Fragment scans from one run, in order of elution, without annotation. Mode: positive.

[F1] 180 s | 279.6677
86.097 : 5% / 93.065 : 7% / 105.072 : 9% / 110.069 : 5% / 120.044 : 5% / 120.080 : 83% / 126.060 : 9% / 132.101 : 7% /
149.056 : 10% / 153.144 : 10% / 155.055 : 8% / 166.047 : 6% / 166.087 : 100% / 167.087 : 19% / 167.121 : 10% / 168.996 : 6% /
169.131 : 21% / 171.153 : 45% / 172.158 : 9% / 197.134 : 15% / 198.128 : 5% / 199.139 : 39% / 203.073 : 10% / 212.112 : 9% /
249.174 : 5% / 251.134 : 6% / 263.131 : 9% / 264.155 : 5%

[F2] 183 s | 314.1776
107.046 : 6% / 116.076 : 5% / 127.086 : 5% / 130.087 : 7% / 144.102 : 6% / 155.081 : 15% / 166.062 : 5% / 199.126 : 6% /
217.132 : 87% / 218.138 : 15% / 229.151 : 16% / 230.146 : 11% / 237.136 : 7% / 241.187 : 5% / 245.127 : 100% / 246.119 : 20% /
247.142 : 5% / 251.156 : 7% / 252.133 : 7% / 253.129 : 5% / 256.148 : 9% / 264.149 : 7% / 284.105 : 5% / 286.171 : 8% /
291.173 : 10% / 302.151 : 30% / 305.195 : 6% / 307.184 : 6%

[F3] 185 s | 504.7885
116.070 : 5% / 120.082 : 3% / 133.062 : 5% / 213.085 : 11% / 215.138 : 10% / 226.121 : 6% / 229.154 : 43% / 230.112 : 100% /
230.161 : 3% / 231.117 : 12% / 245.127 : 7% / 289.155 : 3% / 329.187 : 5% / 339.210 : 3% / 468.251 : 5% / 503.283 : 8%

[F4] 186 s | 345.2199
110.071 : 30% / 116.071 : 15% / 178.132 : 12% / 183.149 : 6% / 223.155 : 38% / 224.158 : 4% / 229.154 : 100% / 230.158 : 13% /
234.124 : 4% / 251.150 : 68% / 252.153 : 8%

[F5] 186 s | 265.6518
86.077 : 23% / 86.094 : 54% / 87.088 : 12% / 115.089 : 26% / 120.081 : 42% / 127.088 : 100% / 132.078 : 23% / 132.098 : 45% /
137.071 : 24% / 155.077 : 68% / 156.061 : 13% / 156.088 : 15% / 183.151 : 30% / 184.150 : 14% / 186.114 : 14% / 188.142 : 12% /
195.091 : 14% / 204.101 : 19% / 217.095 : 17% / 217.134 : 78% / 229.135 : 31% / 243.151 : 26% / 245.096 : 12% / 245.124 : 26% /
246.123 : 21% / 252.136 : 12% / 256.140 : 39% / 257.106 : 18%

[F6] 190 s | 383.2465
86.096 : 6% / 147.077 : 10% / 169.132 : 9% / 183.150 : 3% / 185.163 : 30% / 197.129 : 5% / 211.144 : 8% / 213.159 : 30% /
214.161 : 4% / 227.101 : 7% / 244.129 : 100% / 245.132 : 12% / 310.211 : 10% / 326.244 : 13%

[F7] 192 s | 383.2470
116.071 : 33% / 118.088 : 21% / 147.068 : 32% / 169.134 : 37% / 171.113 : 13% / 171.145 : 14% / 183.115 : 14% / 185.168 : 14% /
197.129 : 19% / 209.101 : 47% / 211.144 : 33% / 213.163 : 37% / 215.140 : 28% / 229.154 : 100% / 230.157 : 28% / 233.135 : 27% /
244.130 : 68% / 245.129 : 21% / 247.127 : 17% / 261.136 : 18% / 288.168 : 15% / 308.189 : 17% / 322.194 : 14% / 326.211 : 15% /
326.242 : 17% / 330.202 : 16% / 356.226 : 14% / 363.175 : 25%

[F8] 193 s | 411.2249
116.073 : 14% / 118.088 : 10% / 129.073 : 7% / 155.084 : 15% / 167.083 : 21% / 169.133 : 67% / 170.134 : 14% / 195.075 : 38% /
197.129 : 35% / 213.088 : 48% / 215.139 : 75% / 229.150 : 8% / 241.036 : 7% / 241.083 : 100% / 242.085 : 13% / 244.133 : 7% /
254.150 : 9% / 255.137 : 7% / 272.161 : 97% / 273.159 : 15% / 310.204 : 10% / 320.125 : 8% / 338.138 : 34% / 339.144 : 7% /
353.192 : 11% / 367.231 : 31% / 385.246 : 16% / 409.208 : 16%

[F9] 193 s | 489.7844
86.097 : 5% / 116.070 : 21% / 171.153 : 9% / 173.128 : 20% / 195.118 : 4% / 198.119 : 5% / 199.145 : 5% / 201.124 : 11% /
203.104 : 34% / 204.108 : 4% / 226.118 : 23% / 227.124 : 5% / 229.155 : 61% / 230.160 : 6% / 244.120 : 4% / 245.128 : 4% /
247.152 : 6% / 263.141 : 5% / 323.133 : 4% / 326.206 : 100% / 327.209 : 20% / 328.208 : 7% / 340.164 : 17% / 342.186 : 6% /
358.210 : 4% / 425.249 : 6% / 453.245 : 11% / 454.240 : 5%

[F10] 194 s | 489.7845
104.052 : 4% / 116.071 : 45% / 117.076 : 4% / 148.061 : 6% / 171.151 : 9% / 173.128 : 12% / 183.151 : 5% / 195.109 : 5% /
198.125 : 6% / 199.143 : 10% / 200.137 : 6% / 201.122 : 8% / 203.102 : 34% / 217.136 : 6% / 226.116 : 18% / 229.154 : 78% /
230.156 : 8% / 245.126 : 8% / 247.152 : 8% / 325.177 : 4% / 326.208 : 100% / 327.209 : 19% / 340.158 : 23% / 341.153 : 5% /
425.247 : 5% / 453.242 : 14% / 454.234 : 7% / 455.258 : 5%

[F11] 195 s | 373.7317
110.074 : 15% / 116.072 : 100% / 117.074 : 14% / 130.087 : 18% / 143.117 : 13% / 167.075 : 10% / 171.066 : 9% / 183.118 : 10% /
188.067 : 11% / 201.096 : 14% / 211.153 : 11% / 223.152 : 12% / 224.171 : 9% / 229.091 : 9% / 229.161 : 21% / 245.125 : 15% /
251.153 : 20% / 261.090 : 11% / 262.119 : 12% / 263.128 : 10% / 277.107 : 10% / 283.137 : 11% / 289.159 : 10% / 290.173 : 22% /
291.166 : 11% / 308.170 : 48% / 310.177 : 10% / 328.171 : 10%

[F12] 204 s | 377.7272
116.070 : 28% / 121.092 : 10% / 136.072 : 10% / 169.136 : 14% / 170.024 : 11% / 170.139 : 11% / 180.074 : 11% / 183.117 : 11% /
195.151 : 27% / 196.070 : 10% / 197.130 : 53% / 206.136 : 14% / 217.130 : 28% / 225.166 : 10% / 229.153 : 100% / 230.159 : 22% /
253.120 : 12% / 263.137 : 93% / 264.151 : 14% / 282.194 : 19% / 296.166 : 15% / 296.199 : 83% / 297.196 : 20% / 360.156 : 13% /
360.192 : 44% / 363.228 : 10% / 367.268 : 14% / 376.177 : 11%

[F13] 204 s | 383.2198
86.106 : 5% / 116.071 : 100% / 117.075 : 9% / 120.086 : 4% / 150.056 : 7% / 152.069 : 4% / 182.082 : 6% / 198.130 : 5% /
213.092 : 7% / 215.138 : 14% / 229.153 : 22% / 230.160 : 5% / 240.146 : 4% / 245.130 : 5% / 247.162 : 5% / 255.153 : 24% /
256.161 : 14% / 267.083 : 5% / 267.134 : 5% / 272.174 : 5% / 275.145 : 9% / 299.147 : 12% / 300.150 : 9% / 309.139 : 8% /
310.204 : 6% / 323.178 : 10% / 323.218 : 5% / 368.234 : 6%

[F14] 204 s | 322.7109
116.070 : 100% / 151.125 : 7% / 154.085 : 4% / 162.093 : 21% / 165.049 : 9% / 175.100 : 3% / 178.134 : 62% / 189.099 : 6% /
191.116 : 5% / 207.138 : 6% / 219.094 : 5% / 220.116 : 5% / 225.126 : 5% / 235.105 : 5% / 238.121 : 4% / 246.201 : 6% /
247.151 : 11% / 249.118 : 5% / 253.089 : 5% / 260.175 : 4% / 276.205 : 4% / 278.186 : 6% / 291.222 : 13% / 307.127 : 8% /
317.168 : 4% / 319.207 : 28% / 321.153 : 14% / 321.178 : 26%

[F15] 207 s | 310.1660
106.042 : 11% / 114.082 : 7% / 117.069 : 9% / 120.087 : 13% / 151.083 : 13% / 153.085 : 9% / 161.072 : 10% / 179.157 : 8% /
183.102 : 10% / 211.148 : 11% / 221.158 : 16% / 236.075 : 8% / 244.153 : 5% / 246.178 : 5% / 247.127 : 9% / 258.072 : 10% /
262.226 : 9% / 264.153 : 7% / 266.155 : 4% / 266.990 : 7% / 277.065 : 9% / 282.156 : 5% / 284.131 : 7% / 292.169 : 7% /
293.132 : 10% / 308.144 : 10% / 308.230 : 18% / 310.165 : 100%

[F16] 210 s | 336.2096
86.096 : 37% / 98.063 : 6% / 120.081 : 69% / 121.081 : 6% / 126.054 : 6% / 132.101 : 100% / 133.107 : 5% / 167.117 : 13% /
168.126 : 5% / 169.131 : 8% / 171.091 : 4% / 171.148 : 56% / 195.110 : 20% / 197.102 : 4% / 197.122 : 8% / 199.144 : 72% /
201.157 : 5% / 212.138 : 8% / 217.133 : 21% / 218.136 : 4% / 233.165 : 4% / 245.126 : 12% / 263.142 : 7% / 279.169 : 16% /
294.183 : 6% / 296.198 : 18% / 314.183 : 16% / 315.187 : 4%

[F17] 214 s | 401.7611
110.065 : 3% / 116.073 : 8% / 130.054 : 3% / 166.059 : 8% / 168.090 : 3% / 178.133 : 4% / 183.151 : 3% / 211.138 : 6% /
223.151 : 6% / 229.154 : 100% / 230.153 : 15% / 234.122 : 5% / 235.117 : 4% / 251.148 : 35% / 252.151 : 5% / 279.155 : 6% /
280.153 : 5% / 322.224 : 3% / 364.227 : 14% / 365.239 : 4% / 376.193 : 9% / 377.200 : 4%

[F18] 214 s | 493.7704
116.070 : 100% / 120.085 : 13% / 136.074 : 16% / 155.078 : 8% / 171.150 : 18% / 183.147 : 17% / 184.072 : 13% / 197.128 : 9% /
199.106 : 7% / 199.143 : 22% / 217.135 : 21% / 229.155 : 78% / 235.148 : 38% / 244.126 : 15% / 245.098 : 12% / 245.128 : 33% /
252.135 : 19% / 261.131 : 10% / 263.136 : 37% / 286.174 : 11% / 337.222 : 27% / 362.210 : 14% / 365.219 : 16% / 379.696 : 8% /
383.229 : 33% / 399.199 : 19% / 480.280 : 10% / 481.282 : 7%

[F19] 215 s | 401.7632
110.075 : 7% / 116.069 : 19% / 166.065 : 7% / 176.084 : 5% / 178.140 : 7% / 183.144 : 9% / 190.147 : 4% / 192.099 : 4% /
211.146 : 6% / 221.114 : 6% / 229.154 : 100% / 230.157 : 14% / 234.125 : 5% / 249.094 : 16% / 251.155 : 24% / 253.154 : 5% /
261.133 : 12% / 274.194 : 4% / 279.140 : 6% / 310.211 : 5% / 319.214 : 4% / 360.178 : 5% / 363.180 : 4% / 364.191 : 4% /
364.228 : 12% / 365.234 : 7% / 376.209 : 8% / 400.210 : 5%

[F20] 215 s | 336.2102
86.099 : 19% / 112.085 : 11% / 116.067 : 13% / 120.076 : 64% / 132.100 : 100% / 133.109 : 14% / 159.117 : 10% / 166.086 : 9% /
171.151 : 50% / 172.116 : 9% / 180.104 : 11% / 183.125 : 12% / 197.132 : 11% / 199.143 : 25% / 201.122 : 10% / 211.097 : 10% /
213.127 : 11% / 217.090 : 9% / 217.146 : 8% / 231.102 : 12% / 236.142 : 9% / 247.150 : 12% / 296.157 : 10% / 296.196 : 17% /
305.057 : 9% / 314.180 : 15% / 316.110 : 9% / 320.185 : 9%

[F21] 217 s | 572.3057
116.078 : 5% / 120.078 : 3% / 183.146 : 5% / 195.121 : 4% / 197.093 : 14% / 197.132 : 3% / 213.085 : 3% / 215.138 : 18% /
217.130 : 6% / 229.156 : 100% / 230.114 : 22% / 230.156 : 14% / 231.098 : 4% / 244.128 : 8% / 245.124 : 11% / 251.149 : 3% /
316.176 : 6% / 326.182 : 4% / 337.224 : 3% / 344.176 : 11% / 360.190 : 3% / 473.281 : 7% / 572.312 : 12%

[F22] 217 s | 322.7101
110.073 : 14% / 116.072 : 57% / 161.102 : 12% / 165.090 : 11% / 167.153 : 12% / 171.082 : 12% / 178.099 : 16% / 178.137 : 100% /
179.138 : 18% / 203.076 : 17% / 206.128 : 18% / 207.113 : 13% / 218.128 : 10% / 219.094 : 10% / 224.093 : 12% / 231.176 : 6% /
251.162 : 10% / 279.156 : 9% / 285.123 : 10% / 287.191 : 14% / 291.218 : 22% / 292.217 : 8% / 319.208 : 24%

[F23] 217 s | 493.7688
116.070 : 100% / 117.074 : 20% / 120.075 : 31% / 121.098 : 12% / 137.057 : 13% / 171.104 : 13% / 215.137 : 17% / 229.097 : 19% /
229.156 : 70% / 230.117 : 18% / 230.161 : 21% / 233.167 : 13% / 235.133 : 38% / 243.134 : 17% / 244.127 : 15% / 245.127 : 47% /
252.127 : 21% / 263.141 : 50% / 264.136 : 18% / 267.151 : 12% / 269.119 : 12% / 286.181 : 19% / 337.229 : 46% / 342.182 : 24% /
360.205 : 14% / 365.222 : 15% / 370.107 : 13% / 378.165 : 39%

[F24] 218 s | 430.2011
116.073 : 9% / 158.084 : 21% / 170.087 : 4% / 171.091 : 10% / 174.055 : 22% / 175.060 : 5% / 183.085 : 4% / 183.155 : 11% /
200.143 : 6% / 202.054 : 10% / 207.109 : 4% / 215.139 : 6% / 227.157 : 16% / 229.103 : 4% / 229.155 : 100% / 230.115 : 5% /
230.154 : 10% / 259.131 : 4% / 271.113 : 8% / 279.139 : 5% / 284.112 : 4% / 298.177 : 19% / 299.109 : 36% / 300.106 : 13% /
316.167 : 15% / 317.172 : 5% / 412.172 : 4% / 430.203 : 30%

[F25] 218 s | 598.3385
118.090 : 17% / 171.112 : 37% / 195.113 : 17% / 199.107 : 17% / 211.147 : 12% / 215.137 : 17% / 217.128 : 19% / 225.161 : 12% /
227.100 : 29% / 229.154 : 51% / 243.166 : 31% / 244.129 : 17% / 245.125 : 33% / 270.183 : 61% / 271.165 : 34% / 326.177 : 12% /
326.210 : 20% / 329.182 : 22% / 342.179 : 29% / 343.191 : 15% / 344.183 : 100% / 345.185 : 19% / 358.215 : 12% / 360.196 : 16% /
409.206 : 12% / 455.257 : 18% / 583.324 : 24% / 584.328 : 18%

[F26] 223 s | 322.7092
107.056 : 10% / 116.071 : 39% / 131.991 : 7% / 132.101 : 6% / 151.088 : 6% / 151.126 : 8% / 160.080 : 9% / 164.099 : 8% /
176.110 : 10% / 178.065 : 20% / 178.131 : 15% / 179.117 : 59% / 179.157 : 14% / 180.142 : 7% / 182.057 : 7% / 183.115 : 7% /
189.096 : 8% / 206.137 : 10% / 207.113 : 100% / 220.139 : 6% / 258.098 : 7% / 276.236 : 6% / 277.187 : 9% / 278.179 : 9% /
295.114 : 9% / 296.185 : 6% / 319.218 : 18% / 320.232 : 7%

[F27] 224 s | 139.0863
92.038 : 19% / 109.068 : 14% / 110.069 : 21% / 121.077 : 22% / 122.024 : 12% / 139.089 : 100%

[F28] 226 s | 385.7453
101.068 : 27% / 106.050 : 44% / 107.054 : 26% / 116.074 : 28% / 118.085 : 27% / 120.082 : 37% / 132.102 : 95% / 167.063 : 33% /
169.085 : 36% / 169.134 : 26% / 171.137 : 26% / 171.150 : 32% / 172.116 : 58% / 185.169 : 29% / 197.131 : 25% / 199.142 : 100% /
212.100 : 37% / 229.155 : 35% / 245.130 : 69% / 272.155 : 38% / 279.168 : 45% / 299.198 : 26% / 331.199 : 26% / 347.165 : 29% /
370.166 : 34% / 376.210 : 33% / 383.252 : 40% / 384.168 : 33%

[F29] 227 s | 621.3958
132.099 : 45% / 171.148 : 43% / 183.156 : 14% / 199.101 : 22% / 199.145 : 33% / 215.147 : 14% / 217.134 : 26% / 227.102 : 47% /
229.153 : 43% / 230.115 : 30% / 231.171 : 73% / 242.154 : 14% / 244.131 : 14% / 245.117 : 73% / 246.117 : 25% / 268.200 : 18% /
326.203 : 64% / 327.200 : 14% / 341.185 : 16% / 342.179 : 30% / 455.268 : 26% / 457.262 : 100% / 458.269 : 18% / 472.294 : 27% /
583.324 : 47% / 584.327 : 22% / 585.327 : 19% / 621.396 : 56%

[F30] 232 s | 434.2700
116.074 : 29% / 118.088 : 42% / 120.083 : 28% / 132.102 : 35% / 133.106 : 21% / 169.136 : 22% / 187.091 : 22% / 195.115 : 21% /
197.129 : 100% / 205.114 : 20% / 229.148 : 27% / 238.129 : 24% / 245.098 : 22% / 250.157 : 22% / 263.130 : 32% / 270.137 : 25% /
275.172 : 27% / 279.175 : 21% / 284.208 : 21% / 293.135 : 22% / 296.201 : 52% / 325.185 : 24% / 368.279 : 26% / 375.131 : 25% /
376.240 : 21% / 393.255 : 20% / 394.244 : 26% / 395.271 : 26%

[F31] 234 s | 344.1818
101.062 : 6% / 116.067 : 6% / 130.056 : 5% / 138.068 : 7% / 147.080 : 15% / 148.063 : 4% / 157.073 : 6% / 163.068 : 9% /
172.114 : 100% / 173.103 : 6% / 178.147 : 5% / 227.084 : 10% / 229.060 : 7% / 229.144 : 12% / 229.160 : 13% / 244.120 : 8% /
255.102 : 6% / 255.148 : 4% / 257.144 : 9% / 291.101 : 6% / 308.100 : 4% / 312.323 : 6% / 319.186 : 30% / 320.185 : 8% /
325.159 : 7% / 335.190 : 8% / 342.096 : 6% / 344.182 : 7%

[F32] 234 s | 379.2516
102.053 : 12% / 116.077 : 15% / 121.079 : 10% / 122.090 : 10% / 152.128 : 12% / 169.145 : 17% / 173.144 : 10% / 178.129 : 20% /
192.158 : 10% / 199.093 : 9% / 203.078 : 12% / 211.142 : 11% / 220.180 : 8% / 225.759 : 8% / 229.128 : 18% / 229.155 : 100% /
230.156 : 20% / 241.119 : 11% / 244.101 : 9% / 247.113 : 10% / 247.141 : 9% / 265.205 : 14% / 291.229 : 11% / 302.201 : 10% /
318.108 : 11% / 319.221 : 26% / 320.213 : 12% / 354.214 : 9%

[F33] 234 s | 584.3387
116.065 : 29% / 155.081 : 32% / 169.130 : 28% / 193.092 : 23% / 195.070 : 21% / 195.147 : 24% / 197.130 : 20% / 197.148 : 25% /
213.093 : 25% / 215.140 : 33% / 227.094 : 27% / 227.170 : 28% / 229.115 : 22% / 229.158 : 100% / 230.112 : 23% / 231.152 : 21% /
246.143 : 24% / 263.119 : 48% / 263.145 : 57% / 264.132 : 22% / 294.051 : 19% / 344.182 : 39% / 347.168 : 21% / 360.196 : 96% /
361.181 : 22% / 361.214 : 34% / 377.194 : 19% / 410.257 : 20%

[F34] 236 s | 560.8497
86.094 : 16% / 171.153 : 25% / 199.146 : 39% / 217.122 : 25% / 227.108 : 21% / 229.086 : 19% / 229.152 : 100% / 230.158 : 38% /
239.087 : 21% / 239.140 : 16% / 244.127 : 22% / 245.121 : 31% / 263.138 : 22% / 269.184 : 16% / 325.182 : 17% / 337.214 : 16% /
342.175 : 20% / 344.185 : 70% / 360.190 : 36% / 361.191 : 18% / 367.189 : 23% / 376.182 : 21% / 427.273 : 16% / 456.272 : 19% /
463.763 : 16% / 556.331 : 25% / 558.310 : 21% / 559.266 : 20%

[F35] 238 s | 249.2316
180.846 : 3% / 183.054 : 6% / 193.173 : 8% / 232.154 : 3% / 249.230 : 100%

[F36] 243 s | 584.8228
141.131 : 4% / 179.107 : 3% / 183.147 : 7% / 185.165 : 4% / 213.155 : 4% / 215.127 : 9% / 217.122 : 3% / 227.102 : 5% /
229.149 : 12% / 230.114 : 100% / 231.114 : 14% / 244.129 : 10% / 245.129 : 12% / 252.145 : 4% / 278.116 : 4% / 303.200 : 9% /
304.195 : 4% / 326.163 : 4% / 326.193 : 9% / 331.204 : 13% / 337.224 : 4% / 344.185 : 17% / 356.172 : 5% / 360.191 : 9% /
365.221 : 5% / 427.254 : 3% / 455.259 : 3% / 468.260 : 4%

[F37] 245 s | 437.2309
86.094 : 7% / 118.085 : 40% / 160.116 : 5% / 172.116 : 31% / 173.129 : 6% / 185.170 : 6% / 187.084 : 8% / 187.111 : 8% /
205.118 : 100% / 212.141 : 23% / 213.142 : 7% / 226.119 : 6% / 229.156 : 11% / 244.130 : 5% / 305.163 : 5% / 319.147 : 6% /
319.187 : 19% / 320.184 : 9% / 323.167 : 26% / 324.163 : 9% / 347.181 : 36% / 349.190 : 6% / 378.698 : 12% / 379.184 : 7% /
392.191 : 8% / 393.189 : 6% / 411.174 : 7% / 428.224 : 8%

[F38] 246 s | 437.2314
116.078 : 31% / 118.089 : 50% / 129.093 : 46% / 130.065 : 25% / 143.124 : 31% / 151.124 : 23% / 172.115 : 62% / 185.165 : 43% /
195.076 : 31% / 196.143 : 23% / 205.120 : 100% / 212.141 : 29% / 213.160 : 22% / 229.161 : 38% / 234.025 : 24% / 263.145 : 26% /
299.154 : 27% / 300.137 : 32% / 301.111 : 22% / 319.126 : 29% / 319.176 : 48% / 324.166 : 51% / 347.179 : 34% / 370.212 : 24% /
404.223 : 31% / 406.107 : 27% / 412.247 : 23% / 435.173 : 38%

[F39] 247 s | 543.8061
116.071 : 100% / 117.070 : 8% / 120.053 : 11% / 159.061 : 8% / 183.143 : 12% / 211.139 : 8% / 216.128 : 9% / 217.111 : 10% /
229.154 : 83% / 230.156 : 16% / 233.144 : 37% / 239.148 : 8% / 245.103 : 11% / 261.134 : 20% / 273.151 : 8% / 280.187 : 8% /
283.104 : 12% / 326.207 : 18% / 337.163 : 21% / 358.195 : 13% / 365.150 : 9% / 376.152 : 9% / 392.148 : 9% / 423.185 : 8% /
428.256 : 8% / 474.280 : 14% / 477.269 : 10% / 505.258 : 21%

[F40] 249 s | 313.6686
116.071 : 61% / 135.117 : 4% / 160.049 : 11% / 161.052 : 3% / 178.057 : 15% / 183.151 : 8% / 188.046 : 5% / 200.159 : 4% /
206.056 : 23% / 207.059 : 4% / 231.081 : 5% / 273.135 : 100% / 274.141 : 12% / 301.130 : 31% / 302.130 : 5%

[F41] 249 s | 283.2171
105.071 : 22% / 106.078 : 5% / 227.137 : 9% / 227.156 : 6% / 234.072 : 5% / 255.182 : 5% / 265.256 : 3% / 283.215 : 100%

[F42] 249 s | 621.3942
116.076 : 9% / 155.098 : 4% / 169.136 : 5% / 198.138 : 4% / 216.148 : 5% / 229.108 : 5% / 229.155 : 59% / 230.118 : 13% /
230.156 : 6% / 245.107 : 6% / 253.145 : 4% / 263.143 : 8% / 268.205 : 28% / 269.211 : 5% / 273.137 : 7% / 283.138 : 5% /
296.194 : 9% / 320.247 : 5% / 326.209 : 100% / 327.206 : 11% / 328.219 : 7% / 344.179 : 7% / 357.182 : 4% / 360.170 : 6% /
393.246 : 10% / 436.111 : 4% / 540.004 : 6% / 621.396 : 46%

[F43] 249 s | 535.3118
110.074 : 34% / 116.067 : 52% / 169.029 : 47% / 169.137 : 31% / 180.102 : 42% / 215.130 : 36% / 217.085 : 34% / 229.151 : 94% /
230.147 : 32% / 244.119 : 41% / 250.134 : 39% / 265.186 : 100% / 267.131 : 31% / 274.087 : 37% / 293.180 : 55% / 294.201 : 32% /
296.194 : 35% / 323.119 : 32% / 326.214 : 31% / 343.187 : 37% / 360.187 : 35% / 364.174 : 32% / 421.234 : 31% / 463.245 : 32% /
518.228 : 31% / 533.269 : 32% / 533.391 : 34% / 535.314 : 49%

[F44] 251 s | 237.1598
135.086 : 12% / 181.085 : 15% / 182.083 : 8% / 191.155 : 11% / 209.083 : 14% / 220.148 : 11% / 237.158 : 100%

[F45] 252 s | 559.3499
84.044 : 10% / 104.054 : 10% / 137.916 : 9% / 140.148 : 22% / 147.106 : 9% / 169.135 : 9% / 199.143 : 12% / 204.139 : 54% /
205.125 : 12% / 217.134 : 19% / 218.161 : 10% / 228.101 : 11% / 229.110 : 11% / 229.154 : 100% / 230.160 : 13% / 237.132 : 9% /
263.145 : 26% / 265.143 : 10% / 272.183 : 11% / 295.171 : 9% / 303.205 : 57% / 304.208 : 13% / 331.202 : 58% / 332.212 : 10% /
360.144 : 11% / 360.189 : 34% / 361.209 : 11% / 559.349 : 53%

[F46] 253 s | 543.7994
116.069 : 100% / 117.073 : 12% / 132.102 : 10% / 138.131 : 18% / 169.102 : 7% / 181.132 : 7% / 188.141 : 15% / 205.117 : 8% /
215.140 : 17% / 227.070 : 7% / 229.155 : 79% / 230.115 : 18% / 233.140 : 21% / 234.143 : 8% / 241.155 : 8% / 244.128 : 12% /
245.128 : 9% / 252.136 : 11% / 261.132 : 24% / 283.109 : 10% / 313.199 : 11% / 326.209 : 9% / 337.173 : 13% / 347.135 : 8% /
360.189 : 9% / 437.152 : 9% / 533.248 : 8% / 541.339 : 59%

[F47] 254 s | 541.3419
116.028 : 24% / 116.072 : 89% / 120.061 : 29% / 160.093 : 23% / 164.072 : 22% / 200.097 : 21% / 211.144 : 31% / 215.134 : 71% /
217.089 : 24% / 223.107 : 27% / 228.128 : 32% / 229.154 : 100% / 230.118 : 32% / 233.116 : 21% / 244.129 : 69% / 245.118 : 28% /
249.094 : 25% / 261.138 : 31% / 263.143 : 42% / 267.156 : 25% / 273.154 : 21% / 280.164 : 23% / 285.121 : 34% / 293.207 : 31% /
311.212 : 22% / 391.137 : 24% / 394.208 : 27% / 479.287 : 27%

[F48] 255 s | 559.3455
116.073 : 10% / 120.060 : 7% / 159.080 : 8% / 165.126 : 8% / 172.113 : 8% / 204.141 : 32% / 205.146 : 9% / 205.166 : 8% /
213.116 : 11% / 214.121 : 9% / 215.128 : 8% / 227.091 : 15% / 229.154 : 100% / 230.157 : 15% / 244.130 : 10% / 245.127 : 7% /
263.141 : 10% / 295.135 : 9% / 303.211 : 46% / 331.201 : 52% / 341.205 : 10% / 344.173 : 15% / 360.188 : 30% / 361.189 : 12% /
383.235 : 9% / 486.279 : 8% / 557.290 : 9% / 559.352 : 48%

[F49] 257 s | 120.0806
103.057 : 18% / 111.143 : 5% / 120.079 : 100%

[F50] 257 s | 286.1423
86.062 : 14% / 110.070 : 12% / 116.073 : 9% / 149.134 : 8% / 166.046 : 13% / 168.108 : 6% / 185.063 : 13% / 193.045 : 7% /
238.105 : 19% / 242.121 : 10% / 246.144 : 10% / 270.207 : 7% / 284.049 : 8% / 284.097 : 10% / 286.143 : 100%

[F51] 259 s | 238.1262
137.132 : 11% / 169.140 : 11% / 191.119 : 12% / 238.127 : 100%

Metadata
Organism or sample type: Staphylococcus pasteuri
Mass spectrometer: maXis
Preparation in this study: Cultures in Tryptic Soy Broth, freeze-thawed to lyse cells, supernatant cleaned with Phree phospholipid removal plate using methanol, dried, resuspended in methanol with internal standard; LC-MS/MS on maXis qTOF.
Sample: material: bacterial culture supernatant extract; medium: Tryptic Soy Broth; setting: healthy human skin isolate; extract: methanol
Dataset: Staphylococcus healthy skin isolates
